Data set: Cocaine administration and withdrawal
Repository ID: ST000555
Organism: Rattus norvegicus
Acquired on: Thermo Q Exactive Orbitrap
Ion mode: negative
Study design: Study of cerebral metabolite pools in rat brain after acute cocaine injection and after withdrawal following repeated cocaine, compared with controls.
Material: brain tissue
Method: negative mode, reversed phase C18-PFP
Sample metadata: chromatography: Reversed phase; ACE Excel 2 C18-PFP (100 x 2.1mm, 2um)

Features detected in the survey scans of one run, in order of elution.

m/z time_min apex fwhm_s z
363.1 0.99 2.3e4 2 1
413.2 0.99 1.8e4 5 1
342.2 0.99 9.4e3 3 -
303.1 1.00 1.3e4 4 1
163.1 1.00 9.2e3 2 -
146.1 1.00 8.5e3 2 -
111.0 1.00 8.4e3 3 -
162.1 1.00 6.0e3 2 -
249.0 1.01 1.1e4 3 1
925.2 1.02 1.8e4 10 -
262.1 1.02 1.0e4 2 -
767.1 1.02 9.5e3 4 -
501.2 1.02 5.9e3 3 -
300.0 1.03 7.7e3 2 -
302.3 1.03 6.7e3 1 -
230.1 1.03 6.3e3 3 -
978.2 1.04 2.9e4 3 -
631.1 1.04 1.8e4 2 1
397.1 1.04 1.2e4 2 1
245.2 1.04 6.9e3 2 -
253.1 1.05 2.3e4 3 -
121.0 1.05 1.8e4 4 -
975.9 1.05 1.5e4 2 1
533.1 1.05 9.2e3 3 1
271.0 1.05 9.0e3 3 -
154.1 1.05 8.1e3 4 -
447.2 1.05 6.7e3 2 -
628.1 1.05 5.7e3 2 1
145.0 1.06 1.1e4 2 -
226.1 1.06 5.8e3 2 -
242.0 1.06 1.6e4 2 1
217.1 1.06 7.7e3 3 -
926.2 1.07 7.1e3 6 -
165.0 1.08 3.7e4 6 1
254.1 1.08 1.6e4 3 -
299.1 1.11 2.8e4 2 -
358.2 1.11 7.5e3 3 -
286.0 1.12 9.9e3 2 1
309.2 1.12 9.2e3 2 1
276.1 1.13 2.3e4 5 -
632.1 1.13 1.6e4 2 1
168.1 1.13 1.4e4 2 -
355.1 1.13 2.5e4 3 1
346.0 1.13 1.9e4 2 1
322.2 1.13 7.0e3 2 1
577.2 1.14 2.2e4 3 1
553.0 1.14 1.0e4 3 1
233.1 1.15 1.6e4 2 1
542.1 1.15 6.7e3 3 1
434.3 1.17 7.6e3 2 1
494.8 1.18 1.5e4 2 1
359.2 1.18 1.1e4 3 -
929.1 1.18 1.0e4 3 1
413.2 1.19 1.4e4 3 1
216.1 1.19 9.3e3 3 -
167.1 1.19 6.5e3 3 -
203.1 1.20 6.9e3 2 1
358.1 1.21 2.0e4 3 -
191.1 1.23 9.7e3 4 -
277.1 1.23 7.8e3 5 -
236.1 1.24 1.8e4 3 -
446.9 1.25 3.2e4 3 1
329.2 1.25 1.1e4 4 -
192.1 1.25 6.5e3 4 -
299.2 1.25 6.0e3 3 -
469.2 1.25 5.7e3 3 1
465.9 1.25 1.9e4 2 1
162.1 1.25 1.0e4 3 -
205.1 1.25 7.1e3 4 -
210.1 1.27 7.4e3 2 -
495.1 1.27 6.8e3 3 -
461.2 1.28 1.3e4 2 1
230.1 1.28 6.6e3 3 1
243.1 1.29 1.5e4 3 -
335.0 1.29 1.0e4 2 -
215.1 1.30 7.5e3 2 -
342.1 1.30 6.3e3 2 -
275.2 1.30 6.2e3 2 -
398.2 1.31 2.7e4 2 -
137.0 1.31 9.8e3 2 -
491.2 1.31 7.9e3 4 1
504.3 1.31 7.5e3 3 -
367.1 1.31 6.2e3 1 -
273.1 1.32 1.8e4 2 -
470.3 1.32 6.3e3 2 1
499.4 1.32 5.7e3 2 1
656.3 1.33 2.5e4 3 -
656.9 1.33 2.1e4 2 1
370.2 1.33 2.1e4 2 1
473.0 1.33 8.8e3 2 1
192.1 1.33 6.3e3 2 -
515.0 1.33 7.7e3 2 1
385.2 1.34 2.9e4 3 1
802.8 1.34 1.2e4 2 -
623.1 1.34 7.0e3 2 1
884.3 1.34 6.8e3 1 1
329.1 1.34 5.5e3 2 -
556.5 1.35 2.5e4 2 -
224.1 1.35 2.4e4 2 -
503.0 1.35 1.3e4 2 -
581.2 1.35 9.4e3 2 -
148.1 1.35 8.5e3 2 -
930.4 1.35 7.5e3 3 1
188.1 1.36 2.5e4 2 1
399.1 1.36 1.7e4 2 1
116.1 1.36 1.4e4 3 -
957.8 1.36 1.3e4 2 1
545.4 1.36 7.5e3 3 -
384.3 1.36 6.4e3 1 -
379.2 1.36 6.1e3 3 -
858.0 1.36 5.6e3 2 1
401.2 1.36 2.9e4 2 1
358.2 1.36 1.5e4 2 1
272.2 1.36 6.2e3 4 -
274.1 1.37 3.3e4 2 1
661.9 1.37 1.5e4 2 1
352.2 1.37 6.6e3 2 -
440.3 1.37 5.7e3 2 -
939.9 1.38 6.0e3 3 -
481.0 1.39 1.6e4 3 -
237.1 1.39 1.2e4 2 -
149.0 1.39 1.1e4 2 -
195.1 1.39 1.1e4 2 -
384.1 1.39 9.9e3 2 -
513.2 1.39 8.9e3 2 -
200.1 1.39 7.1e3 2 -
155.1 1.39 1.7e4 2 1
289.0 1.39 1.2e4 2 1
463.3 1.39 1.0e4 3 -
341.1 1.39 9.0e3 1 -
178.1 1.39 6.8e3 2 -
495.1 1.39 6.6e3 2 -
327.2 1.39 5.5e3 2 -
556.0 1.39 5.5e3 2 -
463.9 1.40 3.6e4 2 1
374.0 1.40 3.4e4 2 1
386.2 1.40 2.4e4 2 1
344.1 1.40 8.4e3 3 -
412.1 1.40 7.7e3 2 -
370.2 1.40 7.0e3 2 -
174.1 1.40 6.2e3 2 -
179.1 1.40 2.2e4 2 1
329.1 1.40 1.9e4 2 -
423.0 1.40 1.8e4 1 1
461.3 1.40 7.8e3 4 -
417.1 1.40 6.8e3 1 1
173.1 1.40 5.5e3 2 -
381.2 1.41 2.3e4 2 1
342.1 1.41 1.2e4 2 -
404.2 1.41 1.1e4 3 1
298.2 1.41 6.3e3 2 -
310.1 1.42 2.2e4 3 1
116.1 1.42 1.5e4 2 -
146.1 1.42 1.1e4 2 -
281.1 1.43 8.2e3 2 -
88.0 1.43 7.9e3 2 -
286.3 1.43 7.0e3 3 1
697.7 1.43 6.6e3 3 -
547.2 1.43 5.4e3 3 -
380.2 1.43 2.7e4 2 -
374.1 1.43 2.2e4 2 -
125.1 1.43 1.1e4 2 -
302.1 1.43 8.7e3 1 -
160.1 1.44 1.4e4 2 -
290.1 1.44 1.4e4 2 1
422.2 1.44 9.0e3 1 -
435.1 1.44 5.7e3 3 -
454.2 1.45 1.3e4 2 1
400.2 1.45 1.0e4 3 1
622.2 1.45 7.6e3 2 1
201.0 1.45 6.4e3 2 1
224.1 1.46 1.5e4 2 1
769.1 1.46 6.4e3 2 1
482.1 1.46 5.6e3 2 -
236.1 1.46 2.3e4 2 1
453.2 1.46 1.6e4 2 -
484.0 1.46 1.1e4 1 1
272.2 1.46 9.8e3 2 1
394.2 1.46 9.3e3 2 1
506.2 1.46 8.3e3 2 1
118.1 1.46 6.2e3 2 -
496.1 1.46 6.2e3 2 -
355.1 1.46 6.2e3 2 1
440.2 1.47 8.9e3 2 -
167.1 1.48 3.5e4 3 1
465.3 1.48 1.3e4 2 -
166.1 1.48 6.9e3 2 -
256.3 1.48 6.8e3 2 -
466.2 1.48 6.7e3 3 -
469.4 1.48 6.0e3 3 -
221.2 1.49 3.0e4 2 1
324.2 1.49 2.3e4 2 1
350.1 1.49 2.0e4 5 -
649.8 1.49 1.1e4 3 1
219.1 1.49 1.0e4 2 -
647.2 1.49 8.9e3 2 1
289.1 1.49 8.0e3 2 -
438.2 1.49 7.4e3 2 -
767.4 1.49 5.9e3 2 1
419.2 1.50 2.3e4 1 1
